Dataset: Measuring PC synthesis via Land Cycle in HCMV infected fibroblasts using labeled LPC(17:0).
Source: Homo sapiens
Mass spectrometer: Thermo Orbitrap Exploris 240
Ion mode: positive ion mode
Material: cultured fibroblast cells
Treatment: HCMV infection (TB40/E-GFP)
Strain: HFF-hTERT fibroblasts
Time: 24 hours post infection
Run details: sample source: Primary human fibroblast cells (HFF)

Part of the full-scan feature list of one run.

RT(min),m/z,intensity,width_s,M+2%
7.00,990.6989,5.0e5,3,-
7.00,1001.5298,2.9e5,5,-
7.00,937.5571,2.7e5,3,-
7.00,834.2379,1.7e5,7,-
7.00,586.4524,1.6e5,6,-
7.00,521.3666,1.0e5,4,-
7.02,1488.8908,4.1e5,5,44
7.02,1483.9354,3.4e5,4,-
7.02,662.5000,3.2e5,11,-
7.02,530.4201,3.1e5,10,-
7.02,637.6236,3.1e5,3,-
7.02,562.4993,2.5e5,6,-
7.02,500.4822,2.4e5,4,-
7.02,688.5269,1.3e5,11,-
7.03,341.2684,1.6e5,7,-
7.03,910.5472,1.4e5,5,-
7.03,733.9575,1.4e5,3,-
7.03,450.3577,1.3e5,15,-
7.03,761.2184,1.3e5,12,-
7.04,496.3613,5.4e5,6,-
7.04,777.5457,3.2e5,6,-
7.04,746.5110,2.9e5,6,-
7.04,577.5185,2.4e5,10,-
7.04,786.5997,2.0e5,8,-
7.04,511.3733,1.6e5,4,-
7.04,279.1589,1.5e5,21,-
7.04,880.5842,1.1e5,8,-
7.04,550.3528,1.0e5,7,-
7.06,830.5687,6.4e5,13,-
7.06,453.3508,6.2e5,3,-
7.06,760.5848,5.6e5,5,-
7.06,512.5035,4.9e5,3,-
7.06,937.5754,4.0e5,5,-
7.06,915.5933,4.0e5,6,-
7.06,1279.8244,2.7e5,4,-
7.06,793.6135,2.2e5,6,-
7.06,786.5264,1.5e5,15,-
7.06,712.5260,1.3e5,6,-
7.07,818.5682,6.5e5,8,-
7.07,824.5786,6.3e5,4,-
7.07,209.1171,6.3e5,23,-
7.07,655.5653,6.2e5,5,-
7.07,864.7043,5.9e5,4,-
7.07,1309.8348,3.8e5,5,-
7.07,719.6286,3.6e5,10,-
7.07,860.5398,3.2e5,22,-
7.07,860.7466,2.6e5,3,-
7.07,404.2068,2.6e5,43,-
7.07,377.2151,2.5e5,20,-
7.07,485.2725,2.4e5,10,-
7.07,611.1840,2.2e5,14,-
7.07,395.2257,2.1e5,15,-
7.07,341.3047,2.0e5,8,-
7.07,464.2641,2.0e5,16,-
7.07,562.4100,2.0e5,18,-
7.07,419.2427,1.9e5,15,-
7.07,462.2657,1.8e5,5,-
7.07,858.5868,1.8e5,8,-
7.07,420.2188,1.6e5,11,-
7.07,810.5802,1.3e5,4,-
7.08,623.5031,5.1e5,4,-
7.08,1280.8567,4.5e5,3,-
7.08,654.4000,4.0e5,4,-
7.08,466.2586,3.9e5,6,-
7.08,394.3469,3.5e5,11,-
7.08,738.5035,3.4e5,7,-
7.08,517.4463,3.2e5,6,-
7.08,762.5998,2.9e5,11,-
7.08,492.4263,2.6e5,6,-
7.08,792.6096,2.5e5,11,-
7.08,575.5030,2.4e5,4,-
7.08,419.3155,1.9e5,20,-
7.08,809.4881,1.5e5,6,-
7.08,634.4039,1.2e5,7,-
7.08,497.3648,1.2e5,5,-
7.08,498.3998,1.1e5,10,-
7.08,808.5092,1.1e5,7,-
7.10,972.7332,5.0e5,4,-
7.10,554.5139,4.8e5,3,-
7.10,739.5713,4.3e5,9,-
7.10,576.4958,4.2e5,3,-
7.10,1307.7936,4.1e5,4,-
7.10,678.5426,2.2e5,13,-
7.10,816.5049,2.1e5,9,-
7.10,802.5583,2.1e5,10,-
7.10,826.5583,1.6e5,10,-
7.11,766.4745,6.4e5,5,-
7.11,631.5655,5.5e5,9,-
7.11,777.5622,2.8e5,6,-
7.11,800.5790,2.7e5,6,-
7.11,616.4625,1.6e5,9,-
7.11,798.5248,1.6e5,7,-
7.12,908.6209,6.4e5,7,-
7.12,546.4853,4.7e5,4,-
7.12,904.5956,3.1e5,8,-
7.12,903.5942,3.1e5,5,-
7.12,808.4850,2.6e5,6,-
7.12,581.4924,1.7e5,4,-
7.12,687.1993,1.4e5,5,-
7.12,531.4618,1.0e5,5,-
7.14,524.5033,6.1e5,5,-
7.14,794.5889,5.3e5,4,-
7.14,925.5756,5.1e5,5,-
7.14,812.4932,3.1e5,12,-
7.14,882.6201,3.0e5,4,-
7.14,832.2394,2.5e5,45,-
7.14,814.6026,2.1e5,6,-
7.14,422.2172,2.1e5,17,-
7.14,698.2547,1.8e5,29,-
7.14,414.2695,1.5e5,3,-
7.15,839.5118,4.4e5,11,-
7.15,489.2246,4.1e5,23,-
7.15,1335.8509,3.8e5,7,-
7.15,799.5452,3.1e5,4,-
7.15,780.6098,2.3e5,3,-
7.15,710.5111,2.2e5,10,-
7.15,526.3160,2.2e5,29,-
7.15,914.5797,2.1e5,4,-
7.17,1357.8334,5.3e5,4,-
7.17,756.5413,4.0e5,7,-
7.17,479.3196,1.7e5,21,-
7.18,880.6020,3.4e5,5,-
7.18,834.5010,3.2e5,4,-
7.18,509.5038,2.5e5,6,-
7.18,866.6255,2.5e5,11,-
7.18,672.4953,1.0e5,5,-
7.18,460.3055,1.0e5,6,-
7.19,962.6757,6.0e5,5,-
7.19,780.0434,1.7e5,6,-
7.19,897.5405,1.7e5,4,-
7.21,967.6312,6.4e5,5,-
7.21,872.5373,4.8e5,11,-
7.21,810.5009,3.1e5,10,-
7.21,820.5238,2.9e5,8,-
7.21,838.5086,2.4e5,10,-
7.22,848.5372,6.6e5,11,-
7.22,772.5742,4.2e5,12,-
7.22,792.4905,3.8e5,4,-
7.22,1080.7402,2.7e5,3,-
7.22,702.5427,2.6e5,10,-
7.22,483.2715,2.6e5,26,-
7.22,916.5241,2.0e5,8,-
7.23,415.0365,4.8e5,3,-
7.23,281.0509,4.3e5,3,-
7.23,698.5110,2.7e5,2,-
7.23,541.5383,1.8e5,6,-
7.23,862.5083,1.5e5,6,-
7.25,728.6029,5.2e5,4,-
7.25,865.5274,3.2e5,16,-
7.25,908.6365,2.7e5,3,-
7.25,786.5394,2.7e5,11,-
7.25,891.6778,2.5e5,14,-
7.25,797.5273,2.1e5,7,-
7.25,1602.0925,2.1e5,4,-
7.25,228.9651,1.7e5,24,-
7.25,536.4001,1.5e5,4,-
7.26,674.5114,4.9e5,8,-
7.26,1251.8305,4.4e5,4,-
7.26,900.6671,3.8e5,7,-
7.26,889.5273,3.3e5,13,-
7.26,540.5350,3.0e5,8,-
7.26,752.5593,3.0e5,17,-
7.26,568.3629,2.2e5,17,-
7.26,624.2358,2.1e5,14,-
7.26,485.2724,2.0e5,7,-
7.26,829.5150,1.5e5,5,-
7.26,624.6520,1.2e5,4,-
7.26,414.2694,1.1e5,5,-
7.27,854.5653,6.6e5,10,-
7.27,868.6413,3.5e5,9,-
7.27,1074.3058,3.4e5,3,-
7.27,1072.3071,3.1e5,3,-
7.27,846.5392,2.5e5,14,-
7.27,450.3577,2.4e5,19,-
7.27,398.3628,2.3e5,19,-
7.27,592.4624,2.0e5,13,-
7.27,634.5397,1.7e5,5,-
7.27,586.4522,1.4e5,7,-
7.29,736.5264,6.4e5,10,-
7.29,1128.7369,6.2e5,4,-
7.29,759.2208,4.8e5,7,-
7.29,856.5043,3.3e5,9,-
7.29,862.5550,3.2e5,17,-
7.29,1273.8118,3.0e5,4,-
7.29,612.1807,1.7e5,9,-
7.29,811.5289,1.5e5,8,-
7.30,572.4880,3.5e5,9,-
7.30,826.5573,1.5e5,6,-
7.31,541.4460,4.8e5,7,-
7.31,898.5528,3.7e5,11,-
7.31,692.5219,3.3e5,4,-
7.31,498.3918,2.8e5,7,-
7.31,696.4934,2.6e5,5,-
7.31,1277.8448,1.7e5,3,-
7.31,712.5247,1.5e5,7,-
7.33,841.5767,5.0e5,18,-
7.34,686.1996,3.4e5,16,-
7.34,657.5820,3.3e5,4,-
7.34,341.2685,2.9e5,6,-
7.34,829.5773,2.2e5,14,-
